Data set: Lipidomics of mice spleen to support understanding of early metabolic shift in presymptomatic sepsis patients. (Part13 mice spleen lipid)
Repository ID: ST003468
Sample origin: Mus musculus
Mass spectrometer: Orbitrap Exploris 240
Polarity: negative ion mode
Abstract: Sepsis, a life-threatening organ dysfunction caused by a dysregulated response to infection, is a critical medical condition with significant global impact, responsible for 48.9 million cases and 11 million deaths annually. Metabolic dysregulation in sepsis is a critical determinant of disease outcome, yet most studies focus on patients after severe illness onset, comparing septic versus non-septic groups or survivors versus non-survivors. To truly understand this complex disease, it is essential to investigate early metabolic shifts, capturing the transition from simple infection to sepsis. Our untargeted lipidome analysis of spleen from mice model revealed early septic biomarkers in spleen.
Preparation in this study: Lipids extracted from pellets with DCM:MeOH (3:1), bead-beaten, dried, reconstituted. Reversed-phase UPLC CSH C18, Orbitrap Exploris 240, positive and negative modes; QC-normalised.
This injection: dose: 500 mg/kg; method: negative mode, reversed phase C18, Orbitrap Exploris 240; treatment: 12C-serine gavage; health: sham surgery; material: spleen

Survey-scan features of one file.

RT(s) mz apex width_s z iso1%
839 1204.179 9.4e5 5 1 100
842 1085.128 1.7e6 7 1 99
842 1157.167 1.3e6 8 1 96
842 461.116 1.2e6 3 1 39
843 1055.245 4.4e6 4 1 104
843 1169.237 1.8e6 5 1 98
843 1093.220 1.4e6 5 1 71
843 1091.221 1.0e6 5 1 105
848 1115.212 2.6e6 6 - -
848 1025.161 2.5e6 7 1 102
848 1118.210 1.9e6 6 1 60
849 842.672 1.4e6 5 1 53
850 1085.128 1.2e6 4 1 102
851 1205.261 1.2e6 10 1 112
852 1402.184 1.8e6 5 1 94
853 743.139 1.0e6 5 - -
853 1321.328 3.4e7 4 1 127
853 223.028 1.0e7 4 - -
853 239.060 5.8e6 4 - -
853 313.078 5.6e6 3 1 18
853 1391.303 3.2e6 5 1 104
853 1311.298 3.0e6 4 1 128
853 202.079 2.3e6 4 1 13
853 1338.318 2.3e6 4 1 108
853 1390.314 2.1e6 5 - -
853 297.047 1.5e6 4 - -
853 224.027 1.4e6 4 1 9
853 1389.314 1.3e6 5 - -
853 387.097 1.1e6 4 1 33
853 225.025 1.0e6 4 - -
854 859.690 5.7e6 5 1 59
854 1410.216 1.2e6 6 1 136
854 927.677 1.2e6 5 1 54
856 1250.217 1.1e6 6 1 67
856 1157.168 9.4e5 5 1 110
857 1248.219 1.4e6 5 - -
857 1247.218 1.1e6 5 - -
859 1268.176 1.2e6 3 1 90
863 692.619 2.1e7 4 1 48
863 682.591 6.9e6 4 1 50
864 709.610 5.2e6 4 1 48
864 760.607 4.1e6 4 1 53
864 705.597 1.2e6 4 1 39
864 771.478 9.7e5 4 1 49
865 856.688 4.4e6 4 1 59
865 666.604 3.1e6 4 1 45
865 846.659 1.1e6 4 1 59
865 924.675 1.0e6 4 1 56
865 656.575 1.0e6 4 1 40
867 1395.347 2.2e7 3 1 131
867 223.028 9.3e6 3 - -
867 239.060 4.6e6 3 - -
867 313.078 2.4e6 3 1 22
867 1465.323 2.3e6 5 1 104
867 1385.318 2.1e6 3 1 135
867 1412.335 1.7e6 3 1 131
867 202.079 1.6e6 5 1 13
867 224.027 1.2e6 3 1 10
867 1219.133 1.0e6 10 1 85
867 1463.332 9.9e5 5 1 136
867 225.025 9.5e5 3 - -
868 1476.206 1.5e6 5 1 91
875 694.635 9.2e5 4 1 46
876 1342.198 1.2e6 4 1 85
881 680.619 1.1e6 4 1 49
881 1469.366 1.2e7 4 1 140
881 223.028 6.5e6 3 - -
881 239.060 2.5e6 4 - -
881 313.078 1.4e6 4 1 22
881 1459.337 1.3e6 4 1 143
881 1486.353 9.2e5 4 1 144
890 1188.251 1.0e6 6 1 101
893 223.028 3.6e6 3 - -
893 1249.218 1.4e6 18 - -
893 1157.167 1.2e6 7 1 107
894 694.635 2.9e6 3 1 44
905 223.028 2.3e6 3 - -
911 1421.949 1.0e6 4 1 86
914 1447.965 2.7e6 5 1 90
915 223.028 1.8e6 3 - -
926 223.028 1.1e6 3 - -
927 1449.981 2.0e6 4 1 89
1261 235.926 1.1e6 14 1 6
1261 248.960 2.1e6 9 1 4
1261 384.935 1.3e6 7 1 7
1261 452.922 1.3e6 7 1 9
1262 316.948 1.9e6 8 1 5
1262 362.941 1.3e6 7 1 16
1262 588.897 1.2e6 6 1 11
1262 520.910 1.2e6 7 1 11
1269 249.978 1.2e6 3 1 6
1269 239.949 9.8e5 3 - -
1297 235.926 4.4e6 3 - -
1297 249.978 4.3e6 3 1 7
1297 352.853 1.0e6 3 - -
1303 249.978 2.1e6 3 1 7
1303 235.926 1.1e6 3 - -
1303 352.853 1.0e6 3 - -
